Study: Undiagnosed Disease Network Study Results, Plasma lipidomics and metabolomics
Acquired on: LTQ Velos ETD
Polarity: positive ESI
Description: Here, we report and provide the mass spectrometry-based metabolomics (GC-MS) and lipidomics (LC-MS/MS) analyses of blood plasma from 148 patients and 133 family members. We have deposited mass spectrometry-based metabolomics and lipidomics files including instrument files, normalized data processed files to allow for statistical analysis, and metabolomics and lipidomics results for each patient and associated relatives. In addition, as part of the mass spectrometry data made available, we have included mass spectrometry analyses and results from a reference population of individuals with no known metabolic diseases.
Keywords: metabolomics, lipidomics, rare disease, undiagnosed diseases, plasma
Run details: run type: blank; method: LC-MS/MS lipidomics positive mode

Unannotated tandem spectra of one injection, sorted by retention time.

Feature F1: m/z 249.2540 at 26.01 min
132.1002 999
118.1067 287
231.1292 122
189.1232 24
203.1423 21
221.1204 20
207.1444 18
205.1504 15
191.1343 14
123.1581 11

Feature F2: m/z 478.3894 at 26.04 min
478.3845 999
461.3084 494
460.4619 469
419.2439 142
443.2606 112
418.2702 93
421.1971 79
420.1266 74
442.3495 67
393.1419 60

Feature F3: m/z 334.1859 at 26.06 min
316.1720 999
317.2381 606
215.0769 398
299.2991 199
274.1425 151
113.0991 151
203.2037 150
101.0579 132
169.0879 127
97.1127 124

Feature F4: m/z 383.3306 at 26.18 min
365.2755 999
327.0967 352
323.1378 224
295.2529 141
253.1937 117
337.3160 105
247.2284 100
309.0742 98
347.1588 91
251.2252 81

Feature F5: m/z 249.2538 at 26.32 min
132.1263 999
118.1379 285
231.1668 118
189.2148 20
207.0986 19
221.1998 11

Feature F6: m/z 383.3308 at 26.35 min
365.2780 999
327.2058 361
323.3072 200
253.1757 117
295.3002 103
347.2859 99
325.2326 90
163.1998 83
239.2035 76
339.4014 70

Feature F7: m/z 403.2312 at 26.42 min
283.2626 999
329.1682 413
385.2942 297
284.2582 290
384.3781 103
386.2397 64
361.1812 54
343.2544 42
367.3070 39
359.1321 29

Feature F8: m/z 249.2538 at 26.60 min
132.0944 999
118.1250 266
231.1544 114
189.0948 23
203.1032 20
207.1621 19
191.1863 17
232.1164 12
221.1517 12
175.1659 11

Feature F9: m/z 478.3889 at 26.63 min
461.2797 999
460.4168 940
418.3124 312
419.2586 265
443.2925 245
459.4594 217
421.2948 156
469.5619 133
420.3325 109
393.1820 86

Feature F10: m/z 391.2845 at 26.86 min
149.0057 999
280.1608 831
279.1589 477
149.9977 476
374.2744 319
113.0795 303
167.0385 216
262.1760 176
375.2540 144
373.4201 113

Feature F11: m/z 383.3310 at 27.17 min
365.3101 999
327.1224 371
323.2322 204
253.1844 141
295.1715 118
337.2809 102
366.3073 96
247.2803 94
347.2935 86
309.2860 78

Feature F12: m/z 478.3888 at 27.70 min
460.4289 999
461.2935 865
418.2324 297
459.4807 249
443.2876 203
419.2744 175
421.3046 132
417.4652 124
420.3671 122
442.3966 121

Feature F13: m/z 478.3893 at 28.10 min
478.3824 999
460.4430 573
461.3135 534
459.4937 160
418.2396 152
443.2953 135
419.2487 121
420.3837 96
442.4021 96
421.2403 92

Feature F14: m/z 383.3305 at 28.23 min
365.3409 999
327.1081 316
323.2679 249
295.1597 139
253.2688 133
366.2546 104
239.2196 99
157.2063 99
341.2033 97
347.3059 92

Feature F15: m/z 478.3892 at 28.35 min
478.3866 999
461.2759 536
460.3498 472
418.2142 175
459.4895 141
419.2542 137
420.2790 126
443.3287 98
417.2728 74
469.7431 65

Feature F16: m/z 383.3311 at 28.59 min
365.2371 999
327.0966 236
323.2057 233
295.1243 117
253.1438 114
366.2098 102
247.2374 97
309.1790 83
325.3086 81
123.0424 73

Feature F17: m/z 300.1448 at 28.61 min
282.1994 999
283.1429 972
199.0815 335
200.0511 252
240.1375 209
264.0931 132
258.2128 114
243.2431 73
239.3039 72
272.2358 69

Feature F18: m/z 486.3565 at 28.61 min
283.2661 999
468.3255 721
104.8850 680
234.1330 673
325.1805 653
208.0912 645
166.8129 643
337.3215 585

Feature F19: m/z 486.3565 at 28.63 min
399.2864 999
468.3515 538
469.3995 526
426.2389 181
428.2540 163
401.1780 145
451.3277 107
467.3329 96
450.2621 81
398.3156 57

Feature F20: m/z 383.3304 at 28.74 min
383.3318 999
365.2136 120
323.2180 29
327.0482 28
295.2623 14
247.2530 14
253.1616 14
157.0926 10
325.1925 10
309.2051 10

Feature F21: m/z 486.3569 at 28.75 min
283.2630 999
181.0850 445
133.0853 393
342.8589 369
265.1402 365
354.1955 360
146.9021 346
191.9463 339
143.1210 334
167.8998 333

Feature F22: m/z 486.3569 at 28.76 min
399.2524 999
468.3866 635
469.2987 625
428.2190 231
426.2229 187
401.1011 124
477.7509 116
467.4206 105
451.2938 88
409.0142 67

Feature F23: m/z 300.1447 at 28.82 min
300.1417 999
283.1808 171
282.1803 163
200.0522 56
199.0665 54
240.1305 34
254.2025 22
258.2546 18
243.2568 16
281.3154 15

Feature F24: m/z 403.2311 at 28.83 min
283.2638 999
284.2672 175
384.2288 73
385.2333 24

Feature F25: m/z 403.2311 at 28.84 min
283.2671 999
329.1066 275
284.2498 266
385.3000 171
384.3494 75
386.3303 41
343.1623 38
361.1898 29
367.3427 25
345.2470 23

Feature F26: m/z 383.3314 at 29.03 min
365.3228 999
323.2548 271
327.1086 251
295.1389 179
253.1523 156
325.2813 124
247.2546 121
309.1577 100
366.2882 94
337.2983 88

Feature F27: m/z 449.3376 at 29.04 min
431.2453 999
389.2236 225
335.1401 212
391.2515 156
432.1699 148
291.1711 146
405.2993 109
413.3253 102
361.2608 94
141.0620 90

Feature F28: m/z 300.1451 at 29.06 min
282.1633 999
283.2219 999
199.0875 384
200.0807 300
240.2179 219
254.2721 135
258.2728 100
242.1580 90
281.0438 89
225.2375 79

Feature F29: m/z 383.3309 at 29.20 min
365.2941 999
323.1269 293
327.1025 270
295.1735 188
253.1442 150
325.1493 110
157.1390 103
309.1701 100
366.2621 88
163.1470 88

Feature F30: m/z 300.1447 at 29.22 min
282.1825 999
283.2200 867
199.0779 351
200.0588 240
240.1630 202
254.3079 120
258.1052 97
256.2684 93
281.2438 92
265.2260 88

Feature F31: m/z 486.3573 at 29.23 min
283.2645 999
311.2930 792
255.2317 687
106.0498 581
300.8722 549
237.2176 523
171.0156 491
287.8434 467
139.0670 457
454.1513 429

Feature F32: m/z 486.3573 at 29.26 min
399.2856 999
469.2969 678
468.2816 642
401.2477 212
426.2361 139
398.4914 128
451.3227 107
428.3484 90
450.4250 81
477.9935 63

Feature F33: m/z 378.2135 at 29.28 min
360.2638 999
360.2891 987
360.2278 902
289.2524 710
318.1620 688
318.2124 584
372.1463 518
223.8023 494
208.9384 494
302.3531 441

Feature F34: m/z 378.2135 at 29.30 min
360.2864 999
361.1742 624
318.1241 286
359.3145 165
320.2354 147
195.2172 142
115.1131 124
336.3135 118
99.0348 116
248.1629 112

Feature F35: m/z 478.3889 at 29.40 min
478.3835 999
461.3270 458
460.4451 451
418.2522 174
459.4706 140
443.2696 139
419.2016 122
421.2711 80
420.3134 75
417.4915 65

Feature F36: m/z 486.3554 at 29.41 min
283.2647 999
255.2330 655
311.2939 627
401.2661 582
326.8877 578
106.0496 557
345.8225 555
290.7235 533
406.0963 496
326.0855 492

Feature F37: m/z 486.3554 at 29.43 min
399.2893 999
468.3535 586
469.3151 518
401.1783 173
426.2231 129
428.2581 120
477.5683 113
451.2723 90
441.4342 68
398.3213 67

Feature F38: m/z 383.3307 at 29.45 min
365.2783 999
323.3031 285
327.1976 280
295.1636 180
253.2153 137
247.2494 117
325.2933 91
366.2295 80
251.1099 78
337.3792 77

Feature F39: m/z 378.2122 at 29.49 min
360.2592 999
360.1847 768
318.2124 615
95.0217 441
136.0689 431
277.1170 423
305.8179 417
94.1072 372
307.1262 329
101.0619 321

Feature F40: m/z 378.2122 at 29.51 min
360.3072 999
361.1742 596
318.2385 273
343.2620 169
320.2493 132
342.2622 127
293.1638 95
113.1174 87
319.2812 86
248.2449 83

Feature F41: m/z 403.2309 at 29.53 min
283.2675 999
284.2682 306
329.1276 246
385.3213 156
384.3479 52
343.1365 38
386.2461 37
361.2847 29
345.2032 21
313.3564 19

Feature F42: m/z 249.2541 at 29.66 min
132.1465 999
118.1247 259
231.1360 116
189.1534 19
207.1193 15
191.1324 14
203.2017 14
221.2042 11
213.1414 10

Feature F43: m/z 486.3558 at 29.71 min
283.2638 999
265.1409 676
106.0489 668
384.3322 538
370.3976 489
471.4813 434
101.1054 364

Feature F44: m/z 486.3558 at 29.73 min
399.2420 999
469.2821 740
468.3448 599
426.1557 247
401.1248 178
451.3023 167
428.1848 135
467.3425 93
477.3619 89
283.2177 84

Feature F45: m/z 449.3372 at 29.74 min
431.3579 999
389.1793 329
335.1737 310
413.3831 165
391.2570 149
361.2602 148
432.3029 143
291.1206 140
141.1230 120
369.2609 108

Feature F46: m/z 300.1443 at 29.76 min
282.2297 999
283.2692 709
199.1436 328
200.1005 277
240.1438 168
254.1854 124
258.1635 119
264.3315 86
226.2452 66
259.0757 65

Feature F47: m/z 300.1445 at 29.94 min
282.1252 999
283.2459 745
199.0727 298
200.1142 276
240.2749 190
254.2635 119
244.1507 76
256.3156 75
264.1537 61
225.1578 58

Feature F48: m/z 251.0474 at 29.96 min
233.1309 999
175.0417 404
215.1769 233
209.1577 225
123.1005 214
193.0728 183
191.1166 178
117.0818 133
133.1298 131
205.1414 127

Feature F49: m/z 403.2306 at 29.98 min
283.2958 999
284.2971 311
329.1017 281
385.3054 191
384.2755 70
343.1494 50
386.2355 49
361.1915 39
273.0907 24
345.2118 22

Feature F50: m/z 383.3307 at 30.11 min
365.2773 999
323.1884 269
327.1170 243
253.1569 157
295.1851 157
325.1877 126
247.2195 105
157.0970 102
309.2609 95
239.1940 94

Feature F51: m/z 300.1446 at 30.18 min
282.2043 999
283.1767 920
199.0728 441
200.0591 267
240.1063 178
244.2407 109
281.1765 99
272.0723 88
254.2466 72
265.2532 69

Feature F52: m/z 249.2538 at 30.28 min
132.1556 999
118.1410 259
231.1376 103
203.2267 17
189.0892 16
221.2130 16
207.0873 14
193.2179 11

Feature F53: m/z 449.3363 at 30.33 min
431.3782 999
389.2338 344
335.1818 302
432.2929 205
391.2726 202
291.1792 163
361.2613 162
405.3051 147
413.3935 143
430.4625 119

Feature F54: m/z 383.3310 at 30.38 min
365.2044 999
323.2086 297
327.0787 236
295.1599 170
253.1350 155
347.1974 127
325.2682 124
247.2813 111
366.2372 110
337.1510 95

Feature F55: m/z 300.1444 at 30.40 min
282.0879 999
283.2260 762
199.0318 408
200.0887 284
240.2513 164
258.0305 118
264.2311 108
254.3123 103
259.0740 88
265.1749 77

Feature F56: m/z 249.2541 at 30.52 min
132.1269 999
231.1507 117
189.0996 24
203.1618 15
232.1208 15
207.2055 13
221.1643 13
191.0943 12
213.1501 12
205.2599 11

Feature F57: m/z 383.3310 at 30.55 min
383.3317 999
365.2779 115
323.1678 34
327.1054 31
295.1520 22
247.2975 18
253.1342 14
325.2062 13
366.3236 11
309.2661 10

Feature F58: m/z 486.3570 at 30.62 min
255.2318 999
283.2642 938
468.4111 698
123.0410 612
343.1326 606
106.0501 595
300.1457 480
467.4211 467
169.1899 456
132.9895 436

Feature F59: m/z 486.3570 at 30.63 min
399.2606 999
469.2085 729
468.3444 616
426.2274 222
428.2861 216
401.1228 179
467.7287 159
451.1866 157
440.2451 99
442.2617 62

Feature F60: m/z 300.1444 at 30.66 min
283.1669 999
282.1989 919
199.0196 507
200.1605 304
240.2298 207
258.2144 133
254.2969 115
242.1118 104
264.2375 94
255.1527 77

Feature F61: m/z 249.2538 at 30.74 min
132.1564 999
118.1467 264
231.1611 102
249.2543 36
207.1907 20
189.1082 20
203.2097 19
191.1793 16
205.0397 12
221.2206 11

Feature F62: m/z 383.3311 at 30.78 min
365.2617 999
327.1250 295
323.3247 238
295.2327 167
253.1342 164
301.2690 97
309.1746 96
325.2458 92
366.1454 88
123.0254 85

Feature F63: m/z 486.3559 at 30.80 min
343.1305 999
395.3168 654
283.2646 651
106.0498 605
449.1672 575
343.2007 550
139.1130 547
161.9905 539
123.0429 533
150.1855 532

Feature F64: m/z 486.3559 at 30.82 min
399.2447 999
469.2740 792
468.2062 735
426.2924 211
401.1386 169
428.1807 156
451.3197 156
450.2356 84
441.3062 68
477.9615 57

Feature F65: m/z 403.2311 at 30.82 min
283.2639 999
284.2673 233
384.2292 79
385.2328 22

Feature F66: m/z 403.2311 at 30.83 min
283.2906 999
329.1842 331
284.2983 282
385.3248 182
384.3555 69
386.2536 56
343.1663 51
361.2271 40
345.2515 30
315.1614 24

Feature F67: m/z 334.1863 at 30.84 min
104.9924 999
215.1285 600
241.2732 69
316.1913 46
249.9529 41
316.2305 37
231.9411 33
119.0852 29
316.2618 26
247.2067 23

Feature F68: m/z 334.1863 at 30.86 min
316.2821 999
215.1479 610
317.1641 558
275.9631 398
105.0490 392
274.2100 259
101.1153 103
169.1401 102
203.2444 98
299.2257 94

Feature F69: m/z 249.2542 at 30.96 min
132.1169 999
118.1283 294
231.1622 103
189.1001 25
207.1244 15
203.2019 14
205.2247 13
191.1474 12

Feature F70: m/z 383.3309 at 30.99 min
365.2214 999
327.1058 280
323.1745 273
253.1240 166
295.1593 140
325.2322 116
247.2449 109
301.1862 97
366.0984 95
239.1869 94

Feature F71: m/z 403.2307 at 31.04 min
283.2974 999
329.1178 337
284.2568 293
385.3288 211
384.3439 83
386.2333 50
343.1716 49
361.2433 35
345.1656 30
367.3127 27

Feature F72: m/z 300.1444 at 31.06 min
282.1499 999
283.1363 884
199.1338 339
200.1554 304
240.2410 278
254.2778 119
258.0847 96
265.1715 86
256.1573 76
241.2691 75

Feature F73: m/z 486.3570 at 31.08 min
343.1311 999
329.1736 616
311.2935 446
351.1814 390
224.9326 333
407.4371 309
186.9459 285

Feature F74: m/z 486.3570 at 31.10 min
486.3583 999
399.2693 495
469.2555 380
468.4130 265
426.0053 155
401.1916 93
467.6630 74
428.2274 70
451.2734 67
398.4154 45

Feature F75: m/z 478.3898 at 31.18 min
461.3184 999
460.3869 753
418.2698 233
443.2456 209
419.1950 204
459.5630 202
421.1931 156
393.1218 147
420.1506 137
442.4942 114

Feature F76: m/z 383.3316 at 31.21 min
365.3174 999
327.1185 268
323.2417 234
295.1494 159
253.1589 154
325.2405 112
239.1666 101
366.2123 90
301.2812 86
137.0779 81

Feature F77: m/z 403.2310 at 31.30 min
283.3217 999
329.1392 348
284.2943 292
385.2903 197
384.3101 63
386.1868 56
343.3229 51
361.2323 46
367.2493 35
345.2251 29

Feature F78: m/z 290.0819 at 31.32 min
229.9973 999
273.1086 712
247.9914 220
227.1191 174
272.3002 161
271.2581 80
169.0767 70
255.1266 43
106.0915 37
185.0169 32

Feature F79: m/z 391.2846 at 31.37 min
148.9998 999
280.1545 849
150.0566 469
279.1561 463
374.4333 353
113.1213 342
375.3166 210
262.1453 202
167.0777 168
114.1236 147

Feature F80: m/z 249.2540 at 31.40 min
132.0873 999
118.1030 271
231.1550 105
189.1279 27
203.1756 17
207.1426 14
232.0692 12
221.1611 12
213.1534 11
191.1501 11

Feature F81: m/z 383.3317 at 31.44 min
383.3277 999
365.2977 117
323.1489 39
327.0983 30
295.1932 22
253.1387 16
325.2634 14
309.1609 14
247.2187 13
366.2854 12

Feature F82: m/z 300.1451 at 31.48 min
300.1478 999
282.1090 170
283.1448 110
199.1788 64
200.0682 47
240.0483 34
254.2458 19
225.2762 17
258.2231 13
256.1377 12

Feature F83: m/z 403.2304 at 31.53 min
283.3112 999
329.2117 385
284.2719 305
385.2905 206
384.2827 90
343.2013 70
361.2604 60
386.2759 57
345.2931 42
273.1546 33

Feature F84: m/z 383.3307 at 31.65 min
365.3000 999
327.1662 289
323.2326 250
295.2445 191
253.2006 136
325.2454 118
301.2110 116
123.0688 110
347.2859 109
309.2113 99

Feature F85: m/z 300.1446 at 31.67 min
282.2360 999
283.1968 971
199.1340 452
200.1599 331
240.2372 217
254.2950 146
226.2115 89
265.2513 87
212.2202 58
225.2183 57

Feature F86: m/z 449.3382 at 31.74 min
449.3342 999
431.3742 297
389.2216 111
335.1209 71
391.2111 58
405.1544 47
291.1760 42
432.3265 38
239.2276 35
369.3821 34

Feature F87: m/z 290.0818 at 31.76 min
229.9933 999
273.1523 740
248.0191 231
227.0904 152
272.2491 149
169.1703 91
271.2503 85
106.0991 46
228.2708 41
255.0769 35

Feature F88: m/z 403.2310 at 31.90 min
283.3201 999
329.1615 372
284.2948 309
385.3120 204
384.3384 64
386.3476 56
343.1911 42
367.0631 33
345.1653 31
357.2952 28

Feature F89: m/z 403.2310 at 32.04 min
283.2898 999
329.1337 349
284.2927 337
385.3261 218
384.3251 66
343.2873 52
386.2735 42
361.2913 31
367.2728 31
345.2368 29

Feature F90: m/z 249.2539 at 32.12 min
132.1352 999
118.1279 279
231.0939 105
189.0616 25
203.1088 16
207.1496 14

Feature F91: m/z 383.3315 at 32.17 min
365.3228 999
323.2196 329
327.1331 271
253.1454 184
295.1910 162
309.1430 125
366.2240 125
325.1895 125
123.0751 116
301.2032 100

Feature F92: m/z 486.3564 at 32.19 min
106.0498 999
401.1571 894
208.8545 805
281.1344 796
265.1403 717
282.8825 655
387.6784 648
354.0529 641
136.1647 636
292.1751 626

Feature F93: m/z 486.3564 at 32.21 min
486.3499 999
399.2411 469
469.2726 321
468.3715 304
426.3345 112
401.1288 106
428.1584 74
451.1996 57
450.2306 39
442.2734 37

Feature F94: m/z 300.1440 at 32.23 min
282.2336 999
283.1446 933
199.0434 399
200.0771 285
240.2517 226
254.1629 150
225.2846 84
256.2122 82
258.1244 79
244.2331 64

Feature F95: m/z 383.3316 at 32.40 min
365.2114 999
323.2004 298
327.0742 261
253.1068 155
295.1432 124
325.1842 118
301.1639 103
337.2620 97
347.2707 93
137.0604 88

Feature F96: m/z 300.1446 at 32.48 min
282.1340 999
283.1096 959
199.0073 386
200.0527 367
240.3025 292
256.1967 104
242.1800 100
254.1830 97
225.0888 93
258.0159 87

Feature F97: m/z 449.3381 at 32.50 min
449.3435 999
431.2212 287
389.2599 87
335.1661 76
432.1758 65
391.2345 46
361.2515 41
291.1118 39
239.2111 34
413.2805 32

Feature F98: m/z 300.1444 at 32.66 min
283.1719 999
282.2399 947
199.0905 497
200.2104 262
240.1680 200
265.2762 95
258.3007 87
264.2940 82
242.1548 77
256.2990 63

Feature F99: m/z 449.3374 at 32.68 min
431.3470 999
389.1715 440
335.1362 309
391.1699 219
432.3017 203
291.2593 137
413.3054 131
361.3002 130
405.2445 120
290.1553 114

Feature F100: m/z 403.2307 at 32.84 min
283.2637 999
284.2671 198
384.2286 71
385.2336 25

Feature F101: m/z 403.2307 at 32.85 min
283.2886 999
329.1544 359
284.2744 280
385.3111 215
384.3709 68
386.3236 50
343.2056 47
361.1836 38
345.1751 32
273.1689 27

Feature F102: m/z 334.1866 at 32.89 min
104.9924 999
215.1285 432
241.2733 50
316.2301 33
249.9523 30
231.9418 30
316.1945 24
99.0438 23
201.1129 21
218.2192 18

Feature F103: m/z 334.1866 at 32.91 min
316.2373 999
215.2029 571
317.1524 479
105.0066 402
274.2839 230
275.8788 166
169.1418 141
299.3531 137
171.1843 104
249.1423 100

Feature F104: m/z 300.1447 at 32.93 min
282.1704 999
283.1798 705
199.1394 276
200.1619 224
240.1635 204
254.1959 168
258.2769 122
242.1220 79
225.2690 68
264.2688 65

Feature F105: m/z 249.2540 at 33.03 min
132.1556 999
118.1090 273
231.1403 109
189.1672 24
203.1227 18
207.1435 15
221.2799 13
191.1383 13
187.2000 11

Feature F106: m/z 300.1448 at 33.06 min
282.1896 999
283.1472 979
199.0393 329
200.0698 322
240.1563 199
254.3185 127
258.2087 111
241.1476 108
265.1121 102
281.3300 91

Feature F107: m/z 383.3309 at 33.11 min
365.2898 999
327.0909 288
323.2229 275
253.0932 188
295.1152 156
301.2921 113
247.2335 107
309.2793 103
325.2592 101
157.0449 89

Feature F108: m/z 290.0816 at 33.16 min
229.9863 999
273.1479 704
248.0258 206
227.1263 131
271.2661 75
169.1080 66
254.9152 64
106.1297 38
201.2011 21
245.1636 20

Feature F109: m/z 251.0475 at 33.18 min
233.1483 999
175.0776 328
209.1516 276
215.1606 191
191.1503 184
123.1105 166
193.1801 150
117.0755 137
205.2076 122
133.1628 106

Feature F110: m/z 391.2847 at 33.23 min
149.0142 999
280.1609 784
279.1405 442
150.0378 434
113.1070 311
375.2889 273
374.3000 272
166.9843 159
114.1562 148
262.1210 129

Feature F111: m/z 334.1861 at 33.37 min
104.9924 999
215.1284 528
241.2723 54
316.2255 38
316.1930 36
249.9523 34
231.9425 31
316.1509 28
99.0437 28
95.0856 24

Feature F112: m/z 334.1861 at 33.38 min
316.1544 999
215.1346 679
317.1286 633
105.0541 387
274.0864 367
276.1112 284
299.1692 169
292.2369 160
298.3003 148
275.2184 113

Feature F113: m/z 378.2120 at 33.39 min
360.2696 999
360.2188 895
226.1442 470
290.2545 463
319.1896 461
376.0287 445
354.0022 421
255.0002 417
201.0263 412
239.9906 412

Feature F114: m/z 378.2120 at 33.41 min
360.3027 999
361.2139 643
318.2513 375
99.0452 141
157.2059 128
97.0479 120
332.0691 118
315.3027 113
113.0845 112
248.2392 110

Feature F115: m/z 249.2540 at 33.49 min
132.1438 999
118.1100 288
231.1523 115
203.2394 24
207.1528 23
189.0413 20
191.2188 14
213.0988 11
175.2093 10
221.1384 10

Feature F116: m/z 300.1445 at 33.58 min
300.1403 999
282.1836 144
283.1291 141
199.1103 64
200.0682 43
240.1563 29
254.2439 23
258.1483 17
242.1780 14
264.2214 14

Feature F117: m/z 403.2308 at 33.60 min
283.2719 999
329.0905 338
284.2400 328
385.2199 204
386.1919 64
384.2365 60
343.1671 43
361.2118 41
367.2539 34
357.2166 27

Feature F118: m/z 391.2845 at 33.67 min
391.2791 999
149.0169 596
280.1487 592
149.9956 349
279.1743 288
113.0924 240
374.2784 210
167.0524 156
375.1859 135
262.1984 117
